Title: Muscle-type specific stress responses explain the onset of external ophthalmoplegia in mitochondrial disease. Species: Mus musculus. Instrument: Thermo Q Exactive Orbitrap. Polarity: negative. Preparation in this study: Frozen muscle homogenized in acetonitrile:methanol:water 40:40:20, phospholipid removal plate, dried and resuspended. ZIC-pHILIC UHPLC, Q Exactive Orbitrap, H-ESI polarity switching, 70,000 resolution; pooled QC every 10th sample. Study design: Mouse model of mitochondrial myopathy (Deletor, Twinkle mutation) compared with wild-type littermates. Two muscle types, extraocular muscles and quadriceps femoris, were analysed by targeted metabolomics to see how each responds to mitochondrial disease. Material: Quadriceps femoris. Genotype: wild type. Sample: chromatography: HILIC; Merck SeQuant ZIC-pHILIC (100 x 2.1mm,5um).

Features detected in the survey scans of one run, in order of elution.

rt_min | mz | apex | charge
1.90 | 539.504 | 4.5e6 | -
1.90 | 613.544 | 3.4e6 | 1
1.90 | 357.301 | 3.0e6 | -
1.90 | 63.810 | 2.6e6 | -
1.90 | 279.233 | 2.1e6 | -
1.90 | 283.281 | 2.0e6 | -
1.90 | 336.328 | 1.7e6 | -
1.90 | 483.442 | 1.6e6 | -
1.90 | 641.574 | 1.2e6 | -
1.90 | 339.216 | 1.2e6 | -
1.90 | 145.984 | 1.0e6 | -
1.90 | 303.233 | 9.4e5 | -
1.90 | 283.139 | 9.3e5 | -
1.91 | 329.270 | 1.0e6 | -
1.91 | 280.237 | 8.3e5 | -
1.93 | 236.106 | 2.7e6 | -
1.93 | 311.223 | 2.5e6 | -
1.93 | 315.254 | 2.3e6 | -
1.93 | 418.318 | 1.8e6 | -
1.93 | 199.053 | 1.6e6 | -
1.93 | 435.251 | 1.6e6 | -
1.93 | 220.147 | 1.2e6 | -
1.93 | 277.181 | 1.2e6 | -
1.93 | 283.192 | 9.4e5 | -
1.93 | 201.050 | 8.4e5 | -
1.95 | 309.171 | 3.1e6 | -
1.95 | 295.228 | 2.2e6 | -
1.95 | 199.170 | 1.7e6 | -
1.95 | 585.511 | 1.4e6 | -
1.95 | 341.270 | 1.0e6 | -
1.95 | 282.252 | 1.0e6 | -
1.95 | 275.202 | 9.9e5 | -
1.97 | 221.155 | 1.4e6 | -
1.99 | 193.090 | 3.3e6 | -
1.99 | 313.239 | 3.0e6 | -
1.99 | 243.196 | 1.7e6 | -
1.99 | 233.430 | 9.4e5 | -
1.99 | 201.150 | 8.3e5 | -
2.01 | 401.291 | 1.5e6 | -
2.01 | 171.139 | 9.4e5 | -
2.01 | 257.213 | 9.0e5 | -
2.01 | 285.207 | 8.6e5 | -
2.01 | 229.181 | 5.6e5 | -
2.03 | 59.014 | 3.0e6 | -
2.03 | 524.278 | 1.2e6 | -
2.03 | 265.108 | 9.6e5 | -
2.05 | 61.006 | 8.4e6 | -
2.05 | 213.150 | 1.3e6 | -
2.05 | 163.124 | 1.0e6 | -
2.05 | 227.165 | 9.1e5 | -
2.05 | 88.041 | 8.0e5 | -
2.05 | 257.139 | 7.5e5 | -
2.07 | 217.053 | 8.3e6 | 1
2.07 | 156.116 | 2.9e6 | 2
2.07 | 173.118 | 1.3e6 | -
2.07 | 287.223 | 8.2e5 | -
2.07 | 59.985 | 7.4e5 | -
2.07 | 205.160 | 6.7e5 | -
2.09 | 157.123 | 2.9e6 | -
2.09 | 216.056 | 2.3e6 | -
2.09 | 249.113 | 2.2e6 | -
2.09 | 261.134 | 5.8e5 | -
2.11 | 201.113 | 2.8e6 | -
2.11 | 199.134 | 1.5e6 | -
2.11 | 215.165 | 8.6e5 | -
2.13 | 253.145 | 2.8e6 | -
2.13 | 149.108 | 2.5e6 | -
2.13 | 227.129 | 5.6e5 | -
2.15 | 60.980 | 5.3e6 | -
2.15 | 143.108 | 2.3e6 | -
2.15 | 315.145 | 4.7e5 | -
2.15 | 165.041 | 4.4e5 | -
2.15 | 231.103 | 3.9e5 | -
2.15 | 94.981 | 3.5e5 | -
2.17 | 159.103 | 1.6e6 | -
2.17 | 223.134 | 1.2e6 | -
2.19 | 254.148 | 4.4e5 | -
2.19 | 215.129 | 3.5e5 | -
2.21 | 242.176 | 2.5e6 | -
2.21 | 185.118 | 1.3e6 | -
2.21 | 340.225 | 5.3e5 | -
2.21 | 177.092 | 4.9e5 | -
2.21 | 163.105 | 4.1e5 | -
2.23 | 142.100 | 2.5e6 | -
2.23 | 217.108 | 4.5e5 | -
2.23 | 60.022 | 4.0e5 | -
2.24 | 129.092 | 7.9e5 | -
2.24 | 187.098 | 7.9e5 | -
2.24 | 179.071 | 3.9e5 | -
2.26 | 60.988 | 1.3e6 | -
2.26 | 321.095 | 9.3e5 | -
2.26 | 188.935 | 3.7e5 | -
2.26 | 164.113 | 3.7e5 | -
2.26 | 60.968 | 3.6e5 | -
2.28 | 171.103 | 2.7e6 | 1
2.28 | 59.025 | 2.4e5 | -
2.30 | 80.965 | 4.1e5 | -
2.32 | 145.087 | 9.6e5 | -
2.32 | 195.103 | 6.7e5 | -
2.32 | 61.019 | 3.6e5 | -
2.36 | 271.192 | 6.0e5 | -
2.36 | 187.134 | 5.1e5 | -
2.36 | 75.009 | 3.4e5 | -
2.38 | 135.092 | 2.0e6 | -
2.40 | 153.019 | 4.8e5 | -
2.40 | 232.192 | 4.1e5 | -
2.40 | 300.182 | 3.8e5 | -
2.42 | 121.030 | 3.9e6 | -
2.42 | 174.060 | 1.1e6 | -
2.42 | 150.097 | 8.2e5 | -
2.42 | 187.098 | 7.6e5 | -
2.44 | 121.077 | 3.5e6 | -
2.44 | 115.077 | 3.2e6 | -
2.44 | 128.084 | 2.6e6 | -
2.44 | 165.056 | 2.3e6 | -
2.44 | 131.071 | 2.2e6 | -
2.44 | 243.160 | 1.9e6 | -
2.44 | 157.087 | 1.8e6 | -
2.44 | 135.045 | 1.7e6 | -
2.44 | 60.010 | 9.1e5 | -
2.44 | 229.145 | 9.0e5 | -
2.44 | 149.061 | 7.2e5 | -
2.44 | 145.051 | 6.7e5 | -
2.44 | 237.125 | 6.2e5 | -
2.44 | 220.065 | 5.7e5 | -
2.44 | 173.082 | 5.6e5 | -
2.44 | 243.124 | 4.3e5 | -
2.44 | 171.066 | 4.3e5 | -
2.46 | 190.055 | 5.8e6 | -
2.46 | 56.996 | 5.1e6 | -
2.46 | 101.061 | 1.2e6 | -
2.46 | 143.071 | 1.0e6 | -
2.46 | 178.051 | 7.0e5 | -
2.46 | 112.986 | 6.6e5 | -
2.46 | 115.040 | 6.4e5 | -
2.46 | 99.009 | 4.2e5 | -
2.48 | 60.991 | 3.2e6 | -
2.50 | 61.005 | 4.2e6 | -
2.50 | 161.118 | 2.6e5 | -
2.52 | 151.040 | 6.4e5 | -
2.52 | 85.030 | 4.6e5 | -
2.54 | 117.056 | 8.4e5 | -
2.54 | 506.833 | 3.7e5 | -
2.55 | 61.006 | 5.8e6 | -
2.55 | 61.006 | 3.1e6 | -
2.55 | 484.850 | 4.8e5 | -
2.57 | 96.970 | 3.6e5 | -
2.57 | 215.129 | 3.3e5 | -
2.59 | 103.041 | 4.6e5 | -
2.59 | 62.013 | 4.1e5 | -
2.59 | 116.072 | 3.0e5 | -
2.61 | 213.964 | 6.4e5 | -
2.61 | 250.940 | 5.7e5 | -
2.61 | 172.991 | 2.6e5 | -
2.65 | 103.077 | 4.0e6 | -
2.65 | 378.886 | 5.5e5 | -
2.65 | 188.935 | 3.6e5 | -
2.67 | 166.957 | 7.3e6 | -
2.67 | 184.968 | 4.4e6 | -
2.67 | 272.922 | 2.3e6 | -
2.67 | 91.040 | 5.0e5 | -
2.69 | 162.960 | 7.3e6 | -
2.69 | 149.001 | 4.6e6 | -
2.69 | 144.975 | 3.4e6 | -
2.69 | 59.014 | 2.7e6 | -
2.69 | 145.984 | 1.1e6 | -
2.69 | 138.020 | 8.8e5 | -
2.69 | 166.054 | 8.6e5 | -
2.69 | 440.886 | 5.0e5 | -
2.69 | 268.924 | 3.7e5 | -
2.69 | 129.017 | 3.4e5 | -
2.71 | 122.968 | 6.6e6 | -
2.71 | 60.998 | 2.3e6 | -
2.71 | 60.988 | 2.3e6 | -
2.71 | 400.868 | 2.0e6 | -
2.71 | 356.904 | 9.5e5 | -
2.73 | 124.002 | 1.0e6 | -
2.73 | 91.022 | 9.9e5 | -
2.73 | 100.002 | 4.8e5 | -
2.75 | 179.012 | 8.4e5 | -
2.77 | 56.996 | 6.4e6 | -
2.77 | 312.914 | 8.7e5 | -
2.79 | 228.932 | 7.0e6 | 1
2.79 | 334.896 | 1.9e6 | -
2.79 | 140.978 | 1.3e6 | -
2.79 | 218.103 | 8.9e5 | -
2.79 | 189.943 | 3.6e5 | -
2.85 | 75.009 | 3.3e6 | -
2.87 | 294.904 | 3.3e6 | -
2.87 | 206.950 | 3.0e6 | -
2.87 | 84.009 | 1.3e6 | -
2.87 | 115.077 | 3.7e5 | -
2.89 | 60.021 | 5.3e5 | -
2.91 | 122.968 | 5.3e6 | -
2.93 | 112.052 | 8.8e5 | -
2.95 | 440.860 | 5.6e5 | -
2.96 | 59.025 | 3.9e5 | -
3.02 | 56.996 | 4.7e6 | -
3.02 | 367.882 | 3.5e5 | -
3.04 | 116.072 | 3.5e5 | -
3.06 | 190.944 | 2.1e5 | -
3.08 | 89.061 | 4.2e5 | -
3.08 | 268.924 | 2.2e5 | -
3.10 | 61.006 | 4.7e6 | -
3.10 | 612.798 | 4.1e5 | -
3.12 | 74.991 | 1.4e6 | -
3.12 | 129.017 | 2.0e5 | -
3.14 | 98.025 | 1.9e5 | -
3.18 | 59.985 | 1.1e6 | -
3.18 | 76.013 | 3.2e5 | -
3.20 | 115.002 | 5.9e5 | -
3.20 | 115.040 | 2.6e5 | -
3.22 | 60.968 | 2.4e5 | -
3.24 | 140.978 | 9.1e5 | -
3.26 | 71.011 | 8.8e5 | -
3.26 | 163.061 | 2.2e5 | -
3.26 | 462.868 | 1.8e5 | -
3.28 | 56.996 | 4.2e6 | -
3.30 | 188.986 | 9.6e5 | -
3.32 | 74.992 | 2.0e6 | -
3.32 | 239.060 | 3.2e5 | -
3.32 | 87.045 | 2.2e5 | -
3.32 | 189.943 | 2.2e5 | -
3.34 | 149.001 | 1.3e6 | -
3.34 | 176.976 | 3.6e5 | -
3.36 | 367.882 | 5.6e5 | -
3.36 | 75.015 | 3.4e5 | -
3.38 | 506.832 | 5.4e5 | -
3.39 | 100.986 | 8.6e6 | -
3.41 | 74.992 | 1.6e6 | -
3.41 | 75.027 | 1.4e6 | -
3.43 | 171.012 | 4.4e5 | -
3.43 | 165.041 | 3.8e5 | -
3.45 | 59.014 | 2.6e6 | -
3.47 | 61.006 | 6.9e6 | -
3.47 | 60.980 | 4.4e6 | -
3.49 | 100.002 | 2.1e5 | -
3.49 | 91.029 | 2.0e5 | -
3.55 | 100.986 | 8.5e6 | -
3.55 | 121.041 | 5.6e6 | -
3.57 | 347.886 | 7.2e5 | -
3.63 | 154.087 | 3.7e5 | -
3.63 | 143.108 | 3.6e5 | -
3.65 | 135.971 | 8.7e5 | -
3.69 | 129.056 | 2.0e6 | -
3.69 | 142.100 | 1.4e6 | -
3.69 | 300.182 | 3.1e5 | -
3.69 | 171.103 | 3.1e5 | -
3.71 | 61.006 | 7.2e6 | -
3.71 | 115.040 | 4.5e6 | -
3.71 | 135.045 | 4.3e6 | -
3.71 | 135.092 | 2.7e6 | -
3.71 | 227.140 | 2.6e6 | -
3.71 | 59.014 | 2.6e6 | -
3.71 | 143.071 | 2.5e6 | -
3.71 | 77.040 | 2.0e6 | -
3.71 | 101.061 | 2.0e6 | -
3.71 | 237.125 | 1.8e6 | -
3.71 | 176.039 | 1.6e6 | -
3.71 | 131.071 | 1.5e6 | -
3.71 | 194.049 | 1.5e6 | -
3.71 | 123.034 | 1.4e6 | -
3.71 | 82.946 | 1.3e6 | -
3.71 | 99.009 | 1.3e6 | -
3.71 | 151.040 | 1.2e6 | -
3.71 | 159.103 | 1.2e6 | -
3.71 | 187.109 | 1.1e6 | -
3.71 | 188.093 | 1.0e6 | -
3.71 | 157.087 | 1.0e6 | -
3.71 | 159.066 | 9.1e5 | -
3.71 | 271.192 | 9.1e5 | -
3.71 | 231.135 | 9.0e5 | -
3.71 | 173.082 | 8.5e5 | -
3.71 | 165.056 | 7.0e5 | -
3.71 | 146.028 | 6.6e5 | -
3.71 | 187.098 | 4.5e5 | -
3.71 | 163.061 | 3.4e5 | -
3.73 | 60.981 | 6.7e6 | -
3.73 | 126.936 | 5.0e6 | -
3.73 | 178.051 | 4.2e6 | -
3.73 | 128.933 | 3.5e6 | -
3.73 | 125.036 | 3.2e6 | -
3.73 | 128.084 | 2.5e6 | -
3.73 | 133.087 | 2.1e6 | -
3.73 | 243.160 | 2.0e6 | -
3.73 | 60.996 | 1.7e6 | -
3.73 | 134.047 | 1.7e6 | -
3.73 | 87.045 | 1.6e6 | -
3.73 | 85.030 | 1.3e6 | -
3.73 | 241.083 | 1.1e6 | -
3.73 | 129.019 | 1.0e6 | -
3.73 | 121.578 | 9.9e5 | -
3.73 | 87.009 | 9.8e5 | -
3.73 | 257.176 | 9.0e5 | -
3.73 | 131.035 | 8.3e5 | -
3.73 | 93.035 | 7.5e5 | -
3.73 | 73.030 | 7.1e5 | -
3.73 | 217.119 | 5.8e5 | -
3.73 | 157.051 | 4.9e5 | -
3.73 | 251.104 | 4.8e5 | -
3.73 | 284.162 | 4.7e5 | -
3.73 | 101.025 | 3.9e5 | -
3.73 | 75.045 | 3.0e5 | -
3.75 | 67.030 | 5.7e6 | -
3.75 | 114.069 | 1.1e6 | -
3.75 | 103.015 | 1.8e5 | -
3.77 | 229.144 | 8.0e5 | -
3.78 | 56.996 | 3.6e6 | -
3.78 | 61.044 | 8.1e5 | -
3.78 | 137.036 | 5.3e5 | -
3.82 | 192.034 | 4.8e5 | -
3.84 | 272.922 | 1.6e6 | -
3.84 | 484.850 | 3.7e5 | -
3.88 | 294.904 | 2.7e6 | -
3.88 | 130.087 | 4.4e5 | -
3.88 | 116.072 | 4.1e5 | -
3.88 | 440.861 | 3.8e5 | -
3.90 | 162.023 | 9.2e5 | -
3.92 | 129.019 | 5.3e5 | -
3.92 | 197.059 | 2.2e5 | -
3.92 | 213.079 | 2.0e5 | -
3.94 | 184.968 | 3.4e6 | -
3.94 | 115.040 | 2.1e6 | -
3.94 | 347.886 | 5.6e5 | -
3.94 | 367.882 | 4.0e5 | -
3.94 | 250.940 | 3.9e5 | -
3.94 | 117.020 | 2.6e5 | -
3.96 | 135.971 | 2.7e5 | -
3.98 | 103.041 | 2.8e6 | -
3.98 | 400.868 | 1.6e6 | -
3.98 | 312.914 | 7.2e5 | -
4.00 | 61.006 | 5.9e6 | -
4.00 | 56.996 | 4.7e6 | -
4.00 | 334.896 | 1.4e6 | -
4.00 | 188.935 | 3.4e5 | -
4.02 | 61.006 | 8.1e6 | -
4.02 | 122.968 | 4.8e6 | -
4.04 | 62.013 | 5.3e5 | -
4.04 | 100.002 | 4.3e5 | -
4.04 | 378.886 | 4.1e5 | -
4.04 | 191.020 | 3.0e5 | -
4.04 | 237.124 | 2.7e5 | -
4.06 | 60.980 | 6.5e6 | -
4.06 | 60.942 | 9.3e5 | -
4.08 | 87.009 | 1.7e6 | -
4.08 | 204.067 | 4.7e5 | -
4.10 | 124.002 | 8.9e5 | -
4.14 | 122.968 | 4.5e6 | -
4.14 | 59.014 | 2.8e6 | -
4.14 | 111.020 | 7.2e5 | -
4.14 | 178.041 | 3.8e5 | -
4.16 | 163.061 | 2.8e5 | -
4.19 | 60.980 | 6.2e6 | -
4.19 | 96.970 | 2.6e5 | -
4.21 | 440.887 | 3.2e5 | -
4.21 | 133.051 | 3.0e5 | -
4.23 | 145.051 | 4.8e6 | -
4.23 | 440.861 | 4.3e5 | -
4.23 | 506.832 | 3.3e5 | -
4.23 | 484.850 | 3.1e5 | -
4.23 | 189.943 | 2.5e5 | -
4.23 | 131.071 | 2.4e5 | -
4.25 | 61.005 | 4.0e6 | -
4.27 | 60.981 | 6.9e6 | -
4.27 | 399.100 | 3.1e5 | -
4.27 | 160.062 | 2.0e5 | -
4.29 | 262.067 | 2.7e5 | -
4.33 | 162.960 | 4.3e6 | -
4.33 | 212.002 | 1.2e6 | -
4.33 | 240.085 | 1.0e6 | -
4.33 | 60.942 | 7.4e5 | -
4.33 | 132.012 | 5.0e5 | -
4.33 | 179.035 | 2.3e5 | -
4.35 | 56.996 | 4.1e6 | -
4.39 | 127.040 | 4.2e5 | -
4.39 | 135.971 | 3.5e5 | -
4.39 | 86.025 | 2.9e5 | -
4.41 | 73.030 | 9.0e5 | -
4.41 | 111.020 | 5.1e5 | -
4.41 | 91.040 | 3.4e5 | -
4.43 | 57.976 | 1.1e6 | -
4.43 | 80.965 | 4.6e5 | -
4.45 | 61.006 | 7.4e6 | -
4.47 | 146.054 | 9.9e5 | -
4.53 | 60.988 | 1.3e6 | -
4.55 | 60.980 | 8.6e6 | -
4.55 | 129.056 | 3.8e5 | -
4.56 | 129.019 | 7.0e5 | -
4.58 | 143.108 | 3.1e5 | -
4.60 | 130.051 | 6.6e5 | -
4.64 | 110.976 | 1.1e6 | -
4.64 | 129.019 | 7.7e5 | -
4.64 | 237.125 | 3.9e5 | -
4.68 | 484.850 | 2.7e5 | -
4.74 | 347.886 | 3.7e5 | -
4.76 | 188.935 | 3.1e5 | -
4.76 | 135.971 | 2.9e5 | -
4.78 | 60.980 | 8.3e6 | -
4.80 | 60.980 | 8.8e6 | -
4.80 | 237.125 | 3.1e5 | -
